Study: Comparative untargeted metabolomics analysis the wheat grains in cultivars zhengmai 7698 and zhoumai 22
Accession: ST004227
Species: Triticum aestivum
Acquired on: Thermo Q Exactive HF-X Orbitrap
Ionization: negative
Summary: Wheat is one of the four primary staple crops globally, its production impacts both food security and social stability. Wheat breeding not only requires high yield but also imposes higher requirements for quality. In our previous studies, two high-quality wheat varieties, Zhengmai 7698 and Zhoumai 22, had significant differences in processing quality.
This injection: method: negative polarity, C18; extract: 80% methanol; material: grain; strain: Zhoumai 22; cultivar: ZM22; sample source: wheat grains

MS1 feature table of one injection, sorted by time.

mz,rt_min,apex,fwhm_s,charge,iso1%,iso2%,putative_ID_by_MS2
504.3096,9.22,6.2e8,6,1,27,5,
1083.6626,9.22,7.0e7,5,1,60,20,
112.9844,9.22,3.3e7,4,-,-,-,
1219.6365,9.22,1.4e7,6,1,71,28,
595.2889,9.23,9.8e7,5,1,30,7,LPI 18:2; C27H49O12P [M-H]-
567.3389,9.23,1.0e7,7,1,15,-,
700.3057,9.24,3.4e7,9,1,32,8,
223.0279,9.24,1.0e7,7,-,-,-,
768.2932,9.25,1.8e7,9,1,34,-,
770.6153,9.25,1.2e7,14,1,47,15,
836.2805,9.26,1.0e7,10,1,38,-,
110.9745,9.28,2.3e7,5,-,-,-,
507.2727,9.33,4.2e8,6,1,26,5,
399.2750,9.34,4.3e7,5,1,24,5,
575.2603,9.34,4.2e7,6,1,30,7,
643.2480,9.34,1.4e7,6,1,30,7,
452.2783,9.35,1.6e8,5,1,23,4,
520.2655,9.35,2.6e7,5,1,23,5,
540.3309,9.37,9.3e7,6,1,28,6,
480.3096,9.37,3.8e7,6,1,26,5,
537.3282,9.37,2.5e7,5,1,30,6,
608.3185,9.37,1.2e7,6,1,28,7,
433.2361,9.38,7.1e7,6,1,24,4,C21H39O7P [M-H]-
255.2328,9.38,2.8e7,6,1,18,-,
501.2239,9.38,1.1e7,6,1,27,4,C22H39NaO9P-
110.9746,9.39,3.3e7,13,-,-,-,
301.2173,9.41,1.1e7,6,1,24,-,
112.9844,9.47,5.5e7,12,-,-,-,
271.2280,9.48,1.6e8,5,1,18,2,
339.2152,9.48,2.8e7,5,1,17,2,
277.2172,9.49,2.4e8,4,1,19,2,
399.2752,9.49,3.2e7,5,1,25,4,
227.2013,9.49,1.8e7,4,1,16,-,
413.1922,9.49,1.7e7,5,1,26,4,
345.2047,9.50,6.9e7,5,1,21,3,
481.1796,9.50,1.5e7,5,1,22,6,
549.1672,9.50,1.2e7,5,1,25,6,
381.3375,9.51,1.9e7,10,1,27,4,
483.2729,9.53,5.7e7,6,1,25,5,
112.9844,9.54,5.4e7,18,-,-,-,
478.2940,9.56,2.9e7,5,1,26,-,
555.2843,9.57,2.1e7,6,1,30,6,
506.3252,9.58,1.1e7,5,1,27,6,
566.3464,9.59,3.2e7,5,1,30,6,
563.3435,9.60,1.7e7,5,1,18,-,
540.3309,9.62,7.1e8,6,1,28,6,
480.3096,9.62,3.9e8,6,1,26,4,
608.3184,9.62,7.2e7,7,1,30,6,
255.2328,9.62,3.4e7,7,1,19,2,
1035.6633,9.62,3.0e7,5,1,54,18,
676.3058,9.62,2.9e7,8,1,32,8,
744.2935,9.62,1.6e7,8,-,-,-,
281.2485,9.62,1.1e7,7,1,22,-,
1103.6503,9.62,1.0e7,5,1,58,21,
378.3013,9.64,2.1e7,5,1,26,3,
453.2647,9.65,2.5e7,5,1,31,6,
812.2808,9.65,1.2e7,8,-,-,-,
939.6057,9.65,1.1e7,13,1,51,18,
985.6108,9.66,2.1e7,14,1,55,18,
339.1998,9.66,1.5e7,9,1,23,5,
571.2892,9.74,1.2e8,6,1,28,6,LPI 16:0; C25H49O12P [M-H]-
639.2768,9.75,1.2e7,5,1,28,6,
483.2139,9.80,2.5e7,4,1,23,5,
415.2255,9.80,1.5e8,6,1,24,4,
551.2603,9.80,3.3e7,5,1,26,5,
619.2479,9.80,1.0e7,4,1,28,-,
301.2172,9.83,8.4e7,5,1,22,2,
253.2171,9.84,9.0e7,5,1,17,2,
327.2329,9.84,8.8e7,5,1,24,3,
483.2728,9.85,6.3e8,6,1,25,-,
566.3463,9.85,6.8e7,7,1,28,7,
392.3170,9.85,6.3e7,4,1,26,4,
506.3249,9.85,3.3e7,7,1,27,5,
255.2327,9.85,2.2e7,7,1,17,-,
426.3013,9.85,2.0e7,4,1,29,6,
311.2591,9.85,1.1e7,4,1,21,-,
833.5194,9.86,2.9e8,9,1,47,-,
714.5084,9.86,1.8e8,8,1,43,15,
375.2751,9.86,1.1e8,5,1,23,3,
478.2939,9.86,6.8e7,6,1,26,-,
859.5345,9.86,4.7e7,9,1,52,28,PI 36:3; C45H81O13P [M-H]-
409.2360,9.86,4.6e7,6,1,21,3,
343.2852,9.86,2.7e7,5,1,20,-,
473.3273,9.86,2.1e7,4,1,36,5,
976.7374,9.86,1.3e7,8,-,-,-,
745.5031,9.86,1.2e7,8,-,-,-,PG 34:2; C40H75O10P [M-H]-
770.6150,9.86,1.2e7,15,1,49,15,
365.2462,9.86,9.9e6,5,1,22,32,
381.2316,9.87,1.1e7,6,1,23,-,
1000.7377,9.87,1.1e7,8,1,65,-,
835.5323,9.88,1.2e8,8,1,40,11,
509.2884,9.88,1.1e7,5,1,31,-,
520.9101,9.89,3.9e7,12,-,-,-,
588.8978,9.89,3.3e7,12,1,12,5,
303.2329,9.90,1.7e8,4,1,21,2,
112.9844,9.90,5.3e7,3,-,-,-,
384.9353,9.90,4.5e7,20,1,8,3,
656.8854,9.90,2.1e7,12,1,13,5,
110.9745,9.91,7.8e7,7,-,-,-,
316.9477,9.91,6.6e7,22,-,-,-,
452.9228,9.92,4.1e7,20,1,10,4,
724.8729,9.92,1.5e7,11,-,-,-,
285.2434,9.92,1.1e7,5,1,19,-,
241.2171,9.94,4.1e7,3,1,18,-,
485.2826,9.98,1.6e8,7,1,32,6,
619.1703,9.98,1.2e7,10,1,27,-,
551.1827,9.99,2.1e7,10,1,26,-,
799.5584,10.00,1.2e7,17,1,44,18,
279.2328,10.02,2.3e9,5,1,20,2,
325.2382,10.02,2.9e7,5,1,22,3,
559.4729,10.02,1.3e7,3,1,41,11,
712.4929,10.02,1.1e7,30,1,52,-,
347.2202,10.03,3.1e8,6,1,21,3,
738.5085,10.03,1.2e8,11,1,46,-,
581.4551,10.03,8.8e7,5,1,36,8,
415.2077,10.03,6.5e7,6,1,22,4,
649.4428,10.03,4.3e7,5,1,42,10,
483.1951,10.03,3.4e7,8,1,27,4,
581.5263,10.03,2.5e7,20,-,-,-,
717.4303,10.03,2.4e7,6,1,45,13,
951.6649,10.03,1.2e7,5,1,70,23,
883.6774,10.03,1.1e7,5,1,59,19,
299.2587,10.03,1.0e7,3,1,21,-,
785.4178,10.04,1.4e7,7,1,44,-,
815.7616,10.04,1.1e7,6,1,62,19,
1019.6523,10.04,1.0e7,5,1,61,-,
441.3008,10.05,2.8e7,5,1,31,-,C28H41O4-
582.5297,10.06,1.0e7,19,1,21,-,
597.3049,10.11,1.4e7,6,1,31,7,
435.2517,10.17,1.1e7,7,1,27,4,C21H41O7P [M-H]-
112.9844,10.18,5.5e7,25,-,-,-,
901.5066,10.18,1.6e7,19,1,55,-,
724.8732,10.23,1.1e7,15,1,13,6,
509.2885,10.24,3.9e7,6,1,28,5,
520.9102,10.28,3.2e7,16,1,10,4,
656.8856,10.28,1.6e7,15,-,-,-,
489.2777,10.29,1.4e7,6,1,32,6,
588.8980,10.30,2.7e7,16,-,-,-,
112.9844,10.34,5.9e7,4,-,-,-,
299.2591,10.34,1.7e7,5,1,19,-,
595.1696,10.37,1.0e7,8,-,-,-,
391.2082,10.39,3.1e7,5,1,21,3,
255.2328,10.40,2.7e8,5,1,17,1,
323.2203,10.40,1.3e8,5,1,19,2,
533.4551,10.40,2.7e7,5,1,34,7,
459.1955,10.40,2.5e7,6,1,23,-,
601.4429,10.40,1.5e7,5,1,34,7,
669.4294,10.40,1.2e7,5,1,34,8,
112.9844,10.41,5.7e7,6,1,3,-,
680.6202,10.41,1.2e7,8,1,44,12,
737.4177,10.41,1.1e7,6,1,41,11,
527.1825,10.42,2.0e7,8,1,21,4,
391.2255,10.47,8.2e7,7,1,21,3,
459.2129,10.47,1.8e7,7,1,21,4,
831.5036,10.53,2.0e7,30,1,47,-,PI 34:3; C43H77O13P [M-H]-
473.2824,10.56,8.3e7,7,1,31,6,
568.3618,10.58,1.1e7,8,1,29,6,
349.2358,10.60,9.4e7,6,1,20,3,
281.2484,10.61,2.6e8,5,1,20,2,
417.2233,10.61,2.6e7,6,1,22,4,
485.2107,10.61,2.2e7,6,1,23,5,
553.1983,10.61,1.8e7,7,1,25,5,
585.4863,10.61,1.3e7,4,1,35,8,
110.9747,10.62,1.2e7,4,-,-,-,
621.1857,10.62,1.1e7,8,1,28,5,
738.5086,10.63,2.1e8,29,1,46,-,
806.4958,10.64,1.6e7,36,1,47,-,
415.3216,10.69,1.1e7,5,1,29,5,
403.3063,10.71,2.3e7,5,1,23,4,
115.9195,10.72,3.0e7,4,-,-,-,
110.9745,10.72,2.1e7,12,-,-,-,
116.9273,10.73,1.7e7,14,-,-,-,
130.9430,10.73,1.7e7,11,-,-,-,
745.5028,10.80,3.0e7,15,1,45,-,PG 34:2; C40H75O10P [M-H]-
248.9602,10.83,5.8e7,83,-,-,-,
316.9477,10.84,7.1e7,79,-,-,-,
180.9722,10.85,2.4e7,109,-,-,-,
130.9430,10.88,1.1e7,4,-,-,-,
384.9353,10.92,4.7e7,57,-,-,-,
452.9227,10.92,4.4e7,44,-,-,-,
520.9101,10.92,4.0e7,43,1,11,4,
588.8978,10.92,3.6e7,43,1,12,-,
740.5202,10.92,2.9e7,31,-,-,-,
656.8853,10.92,2.4e7,37,-,-,-,
724.8730,10.92,1.7e7,37,-,-,-,
695.4661,10.92,1.2e7,24,1,45,11,PA 36:4; C39H69O8P [M-H]-
792.8604,10.92,1.2e7,36,1,15,-,
112.9844,10.94,5.7e7,12,-,-,-,
403.3580,10.94,3.5e7,6,1,31,4,
741.5263,10.96,1.1e7,30,-,-,-,
459.4207,10.98,1.6e7,10,1,38,7,
425.3062,11.04,2.0e7,5,1,31,5,C28H41O3-
857.5187,11.15,3.0e7,25,1,50,-,PI 36:4; C45H79O13P [M-H]-
112.9844,11.16,5.5e7,4,-,-,-,
327.2904,11.18,3.0e7,5,1,24,2,
115.9195,11.21,3.1e7,60,-,-,-,
130.9430,11.21,1.5e7,27,-,-,-,
116.9273,11.22,2.0e7,40,-,-,-,
373.3111,11.22,1.4e7,4,1,28,5,
823.5584,11.24,1.5e7,8,1,49,16,
